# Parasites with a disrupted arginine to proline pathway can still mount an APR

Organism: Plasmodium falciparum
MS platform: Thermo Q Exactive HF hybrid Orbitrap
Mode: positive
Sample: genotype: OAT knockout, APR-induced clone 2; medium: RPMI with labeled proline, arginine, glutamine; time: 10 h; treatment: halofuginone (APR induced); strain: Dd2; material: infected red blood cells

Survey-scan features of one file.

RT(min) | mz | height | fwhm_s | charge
2.68 | 124.087 | 2.5e7 | 1 | -
2.68 | 214.090 | 1.5e7 | 13 | -
2.70 | 124.087 | 2.5e7 | 2 | -
2.74 | 124.087 | 2.3e7 | 1 | -
2.77 | 198.185 | 4.4e6 | 2 | 1
2.79 | 669.180 | 9.4e6 | 14 | 1
2.80 | 616.176 | 1.5e7 | 16 | 1
2.81 | 198.185 | 4.2e6 | 12 | -
2.81 | 124.087 | 2.5e7 | 5 | -
2.87 | 124.087 | 2.6e7 | 3 | -
2.90 | 124.087 | 2.5e7 | 1 | -
2.90 | 186.222 | 4.0e6 | 3 | 1
2.91 | 124.087 | 2.7e7 | 3 | -
2.91 | 355.063 | 6.4e6 | 17 | -
2.94 | 124.087 | 2.5e7 | 1 | -
2.95 | 124.087 | 2.6e7 | 1 | -
2.96 | 214.090 | 1.4e7 | 12 | -
2.98 | 124.087 | 2.7e7 | 2 | -
3.06 | 124.087 | 2.6e7 | 2 | -
3.09 | 186.222 | 4.0e6 | 7 | -
3.09 | 124.087 | 2.6e7 | 3 | 1
3.11 | 186.222 | 4.2e6 | 2 | -
3.12 | 214.090 | 1.3e7 | 2 | -
3.12 | 124.087 | 2.4e7 | 1 | -
3.16 | 124.087 | 2.4e7 | 1 | 1
3.18 | 214.090 | 1.3e7 | 5 | -
3.19 | 124.087 | 2.6e7 | 4 | -
3.19 | 186.222 | 4.5e6 | 5 | 1
3.21 | 198.185 | 4.3e6 | 14 | 1
3.23 | 124.087 | 2.5e7 | 2 | -
3.24 | 198.185 | 3.9e6 | 1 | -
3.26 | 124.087 | 2.3e7 | 4 | -
3.26 | 198.185 | 3.8e6 | 2 | -
3.27 | 669.179 | 3.7e7 | 22 | -
3.30 | 671.176 | 1.1e7 | 21 | -
3.30 | 214.090 | 1.1e7 | 2 | -
3.32 | 214.090 | 1.4e7 | 1 | -
3.34 | 618.182 | 3.9e6 | 22 | -
3.35 | 214.090 | 1.3e7 | 3 | -
3.37 | 616.175 | 4.7e7 | 22 | -
3.37 | 124.087 | 2.3e7 | 1 | -
3.38 | 617.178 | 1.9e7 | 22 | -
3.38 | 670.182 | 1.5e7 | 22 | -
3.38 | 652.152 | 8.8e6 | 22 | 1
3.38 | 672.179 | 4.6e6 | 21 | -
3.38 | 651.145 | 4.0e6 | 21 | -
3.40 | 124.087 | 2.4e7 | 1 | -
3.41 | 124.087 | 2.3e7 | 1 | -
3.45 | 124.087 | 2.4e7 | 3 | -
3.47 | 198.185 | 4.0e6 | 6 | -
3.48 | 124.087 | 2.3e7 | 2 | -
3.48 | 186.222 | 4.4e6 | 5 | -
3.51 | 124.087 | 1.7e7 | 2 | -
3.51 | 186.222 | 4.9e6 | 2 | 1
3.54 | 114.092 | 1.3e7 | 2 | -
3.55 | 198.185 | 4.1e6 | 4 | -
3.56 | 186.222 | 5.5e6 | 3 | 1
3.58 | 114.092 | 3.8e7 | 2 | -
3.59 | 214.090 | 1.6e7 | 16 | -
3.60 | 114.092 | 4.4e7 | 1 | 1
3.61 | 198.185 | 4.1e6 | 3 | -
3.61 | 114.092 | 5.0e7 | 1 | 1
3.64 | 124.087 | 1.2e7 | 4 | 1
3.65 | 114.091 | 6.2e7 | 1 | 1
3.65 | 186.222 | 6.4e6 | 5 | -
3.65 | 198.185 | 4.1e6 | 4 | -
3.65 | 114.092 | 5.8e7 | 1 | 1
3.69 | 124.087 | 1.5e7 | 3 | 1
3.70 | 114.092 | 6.4e7 | 2 | 1
3.70 | 124.087 | 1.8e7 | 3 | -
3.71 | 214.090 | 1.3e7 | 5 | -
3.72 | 186.222 | 7.6e6 | 4 | 1
3.74 | 124.087 | 1.9e7 | 1 | -
3.79 | 114.092 | 3.4e7 | 2 | -
3.79 | 124.087 | 2.3e7 | 2 | -
3.79 | 186.222 | 8.7e6 | 4 | 1
3.80 | 186.222 | 8.3e6 | 2 | 1
3.80 | 198.185 | 4.1e6 | 1 | 1
3.81 | 124.087 | 2.3e7 | 1 | -
3.82 | 124.087 | 2.2e7 | 1 | -
3.84 | 186.222 | 8.6e6 | 1 | -
3.86 | 186.222 | 8.7e6 | 1 | -
3.86 | 198.185 | 4.0e6 | 4 | 1
3.88 | 186.222 | 8.6e6 | 2 | 1
3.91 | 124.087 | 2.3e7 | 5 | 1
3.91 | 198.185 | 3.9e6 | 2 | 1
3.93 | 186.222 | 1.0e7 | 2 | -
3.94 | 123.056 | 4.5e6 | 3 | -
3.95 | 214.090 | 1.5e7 | 14 | -
3.96 | 186.222 | 9.7e6 | 2 | -
3.97 | 198.185 | 3.9e6 | 5 | -
3.98 | 124.087 | 2.2e7 | 2 | -
3.98 | 186.222 | 1.0e7 | 1 | -
3.98 | 123.056 | 4.6e6 | 4 | 1
3.99 | 124.087 | 2.1e7 | 1 | -
4.00 | 186.222 | 1.1e7 | 1 | -
4.05 | 124.087 | 2.2e7 | 3 | -
4.06 | 186.222 | 1.2e7 | 3 | -
4.08 | 124.087 | 2.0e7 | 1 | -
4.11 | 124.087 | 2.1e7 | 2 | 1
4.11 | 186.222 | 1.4e7 | 3 | 1
4.14 | 186.222 | 1.4e7 | 2 | -
4.18 | 124.087 | 2.1e7 | 4 | 1
4.20 | 186.222 | 1.8e7 | 3 | -
4.23 | 186.222 | 1.8e7 | 2 | -
4.25 | 124.087 | 2.0e7 | 6 | -
4.25 | 186.222 | 2.1e7 | 1 | 1
4.30 | 186.222 | 2.4e7 | 3 | 1
4.32 | 124.087 | 1.9e7 | 3 | -
4.34 | 214.090 | 2.0e7 | 20 | -
4.35 | 186.222 | 2.8e7 | 3 | -
4.36 | 214.090 | 2.0e7 | 3 | -
4.37 | 124.087 | 1.9e7 | 3 | 1
4.39 | 186.222 | 2.8e7 | 2 | -
4.46 | 124.087 | 1.8e7 | 6 | -
4.48 | 186.222 | 3.6e7 | 5 | -
4.51 | 186.222 | 4.0e7 | 1 | -
4.52 | 124.087 | 1.7e7 | 2 | -
4.53 | 214.090 | 2.5e7 | 7 | -
4.54 | 214.090 | 2.8e7 | 2 | -
4.54 | 124.087 | 1.6e7 | 2 | -
4.55 | 187.225 | 5.9e6 | 6 | -
4.58 | 214.090 | 2.6e7 | 2 | 1
4.59 | 124.087 | 1.5e7 | 4 | -
4.60 | 124.087 | 1.3e7 | 1 | -
4.62 | 187.225 | 7.5e6 | 1 | -
4.65 | 187.225 | 7.2e6 | 1 | -
4.66 | 214.090 | 2.9e7 | 5 | -
4.69 | 187.225 | 9.4e6 | 1 | -
4.73 | 187.225 | 1.0e7 | 3 | -
4.74 | 214.090 | 2.8e7 | 4 | -
4.74 | 124.087 | 9.5e6 | 3 | -
4.76 | 186.222 | 8.6e7 | 14 | 1
4.77 | 130.159 | 4.2e6 | 3 | -
4.77 | 214.090 | 3.6e7 | 23 | 1
4.78 | 124.087 | 8.6e6 | 3 | -
4.82 | 187.225 | 1.6e7 | 1 | -
4.82 | 332.331 | 8.7e6 | 3 | 1
4.84 | 304.299 | 1.1e7 | 2 | 1
4.87 | 124.087 | 6.8e6 | 4 | -
4.88 | 186.222 | 2.2e8 | 6 | 1
4.91 | 124.087 | 5.9e6 | 2 | -
4.92 | 316.320 | 1.2e7 | 9 | -
4.92 | 289.293 | 9.1e6 | 10 | -
4.92 | 130.159 | 8.0e6 | 2 | 1
4.92 | 187.225 | 6.3e6 | 1 | -
4.94 | 288.289 | 4.8e7 | 10 | -
4.94 | 130.159 | 8.7e6 | 2 | 1
4.94 | 124.087 | 5.6e6 | 2 | -
4.95 | 130.159 | 9.4e6 | 2 | 1
4.96 | 137.046 | 4.8e6 | 1 | -
4.98 | 137.046 | 2.2e7 | 2 | -
4.99 | 124.087 | 4.7e6 | 3 | -
5.01 | 137.046 | 3.3e7 | 2 | 1
5.04 | 124.087 | 4.0e6 | 1 | -
5.06 | 137.046 | 3.3e7 | 2 | -
5.15 | 124.087 | 6.3e6 | 3 | -
5.17 | 124.087 | 6.9e6 | 4 | 1
5.21 | 603.534 | 2.0e7 | 3 | 1
5.21 | 601.519 | 1.1e7 | 3 | 1
5.21 | 605.551 | 7.9e6 | 3 | 1
5.21 | 766.558 | 4.0e6 | 3 | 1
5.21 | 577.519 | 2.3e7 | 3 | 1
5.21 | 575.503 | 8.1e6 | 3 | 1
5.21 | 599.503 | 4.5e6 | 3 | 1
5.24 | 214.090 | 2.2e7 | 3 | -
5.25 | 124.087 | 5.1e6 | 3 | -
5.26 | 124.087 | 5.3e6 | 10 | -
5.27 | 214.090 | 2.0e7 | 2 | -
5.35 | 214.089 | 2.3e7 | 3 | -
5.39 | 198.185 | 3.9e6 | 2 | -
5.41 | 214.090 | 2.5e7 | 2 | -
5.42 | 198.185 | 4.1e6 | 3 | 1
5.46 | 214.090 | 2.4e7 | 3 | -
5.46 | 124.087 | 3.9e6 | 2 | -
5.47 | 198.185 | 4.0e6 | 2 | -
5.53 | 214.090 | 2.5e7 | 5 | -
5.55 | 152.057 | 7.8e6 | 1 | -
5.55 | 198.185 | 4.2e6 | 13 | -
5.58 | 152.057 | 1.9e7 | 2 | -
5.59 | 752.557 | 7.7e6 | 4 | 1
5.59 | 152.057 | 2.3e7 | 4 | 1
5.62 | 768.552 | 5.3e6 | 4 | 1
5.64 | 766.536 | 5.6e6 | 5 | 1
5.65 | 740.522 | 9.7e6 | 4 | 1
5.66 | 738.506 | 4.2e6 | 3 | 1
5.67 | 214.090 | 2.2e7 | 2 | -
5.68 | 744.553 | 1.1e7 | 3 | 1
5.68 | 742.537 | 7.6e6 | 3 | 1
5.68 | 746.569 | 5.6e6 | 3 | 1
5.72 | 718.536 | 2.1e7 | 3 | 1
5.72 | 716.521 | 1.1e7 | 4 | 1
5.72 | 714.506 | 4.4e6 | 4 | 1
5.73 | 214.089 | 2.0e7 | 4 | -
5.75 | 690.505 | 4.4e6 | 3 | 1
5.80 | 198.185 | 4.0e6 | 2 | -
5.83 | 214.090 | 2.2e7 | 3 | -
5.86 | 198.185 | 4.2e6 | 5 | -
5.87 | 214.090 | 2.4e7 | 4 | -
5.89 | 316.320 | 6.4e6 | 5 | 1
